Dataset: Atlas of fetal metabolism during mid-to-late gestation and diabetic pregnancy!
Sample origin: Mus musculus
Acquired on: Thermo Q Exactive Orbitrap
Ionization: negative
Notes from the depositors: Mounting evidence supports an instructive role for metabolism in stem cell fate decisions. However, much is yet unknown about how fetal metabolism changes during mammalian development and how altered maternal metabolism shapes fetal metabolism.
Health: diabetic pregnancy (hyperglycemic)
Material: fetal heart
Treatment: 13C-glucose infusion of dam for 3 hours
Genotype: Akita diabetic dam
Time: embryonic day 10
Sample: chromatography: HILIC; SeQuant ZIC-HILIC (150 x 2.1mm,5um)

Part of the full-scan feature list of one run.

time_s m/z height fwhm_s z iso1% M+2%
277 200.0510 2.5e4 13 - - -
277 205.0815 2.4e4 22 - - -
277 251.0873 1.6e4 13 - - -
277 207.0497 1.3e4 19 - - -
280 136.0058 1.2e5 38 - - -
280 123.9871 7.4e4 35 - - -
280 130.1017 7.2e4 34 - - -
280 390.1326 5.4e4 47 - - -
280 130.0908 5.3e4 34 - - -
280 264.1079 4.6e4 41 - - -
280 320.0834 4.3e4 25 - - -
280 200.0011 3.4e4 53 - - -
280 131.0828 2.7e4 38 - - -
280 329.0839 2.0e4 22 - - -
280 184.9530 2.0e4 38 - - -
280 77.0380 1.4e4 25 - - -
284 112.0136 2.7e5 28 - - -
284 131.0082 2.1e5 28 - - -
284 179.0657 1.0e5 22 - - -
284 250.0666 2.5e4 19 - - -
284 156.0286 2.5e4 50 - - -
284 221.0653 2.5e4 38 - - -
284 278.1234 1.9e4 25 - - -
284 261.1332 1.3e4 16 - - -
287 165.0289 8.6e4 25 - - -
287 215.9860 5.0e4 25 - - -
287 101.9793 4.2e4 31 - - -
287 130.0708 2.9e4 25 - - -
287 257.0881 2.3e4 31 - - -
287 155.0290 1.6e4 16 - - -
287 377.1407 1.3e4 13 - - -
290 178.0706 4.0e5 35 1 6 -
290 144.0286 2.8e5 25 1 7 -
290 126.0181 1.1e5 28 - - -
290 187.0709 9.1e4 28 - - -
290 266.0619 7.1e4 19 - - -
290 209.0401 7.1e4 19 - - -
290 223.9912 6.9e4 22 - - -
290 150.0379 5.8e4 28 - - -
290 296.0723 4.4e4 16 - - -
290 180.0011 4.1e4 16 - - -
290 231.0222 2.4e4 13 - - -
290 169.0353 1.9e4 16 - - -
290 184.0965 1.7e4 28 - - -
290 310.1285 1.4e4 22 - - -
290 257.1384 1.4e4 16 - - -
293 95.0235 3.7e5 28 1 5 -
293 119.0334 2.6e5 63 1 5 -
293 171.0283 1.9e5 32 - - -
293 317.0993 1.1e5 41 - - -
293 140.9847 9.5e4 50 - - -
293 203.0658 7.9e4 32 - - -
293 148.0507 5.6e4 31 - - -
293 192.0321 5.3e4 41 - - -
293 222.0256 3.6e4 32 - - -
293 179.0198 3.4e4 25 - - -
293 171.0397 3.1e4 31 - - -
293 108.0108 2.9e4 25 - - -
293 253.0489 2.3e4 28 - - -
293 135.0184 1.9e4 25 - - -
293 182.0194 1.9e4 16 - - -
293 110.0344 1.5e4 25 - - -
296 284.0142 2.8e5 16 - - -
296 147.0476 8.4e4 35 - - -
296 156.0033 7.1e4 19 - - -
296 189.0389 5.1e4 22 - - -
296 267.0724 4.1e4 31 - - -
296 213.0518 2.3e4 25 - - -
296 240.0865 2.3e4 50 - - -
296 418.1274 2.2e4 38 - - -
296 182.0556 2.1e4 22 - - -
296 285.1332 1.9e4 31 - - -
296 254.1136 1.7e4 12 - - -
296 160.0236 1.2e4 19 - - -
299 126.9034 3.7e5 28 - - -
299 339.0584 1.4e5 19 - - -
299 344.0736 1.4e5 19 - - -
299 262.0322 8.9e4 16 - - -
299 80.9725 8.2e4 12 - - -
299 155.0334 7.6e4 35 - - -
299 403.1106 4.1e4 16 - - -
299 316.1153 3.7e4 19 - - -
299 74.0232 3.5e4 50 - - -
299 215.8363 3.2e4 28 - - -
299 130.0130 2.6e4 41 - - -
299 340.0092 2.2e4 12 - - -
299 244.1179 1.8e4 22 - - -
299 224.0816 1.7e4 32 - - -
299 361.0405 1.5e4 12 - - -
303 355.0536 2.9e5 19 - - -
303 198.9601 2.1e5 35 - - -
303 130.0494 1.7e5 41 - - -
303 337.0429 1.2e5 34 1 21 27
303 168.0804 7.1e4 224 - - -
303 182.8962 5.6e4 25 - - -
303 346.0895 5.5e4 22 - - -
303 397.0651 4.9e4 22 - - -
303 371.0735 4.2e4 31 - - -
303 517.1438 3.5e4 19 - - -
303 112.9977 2.6e4 28 - - -
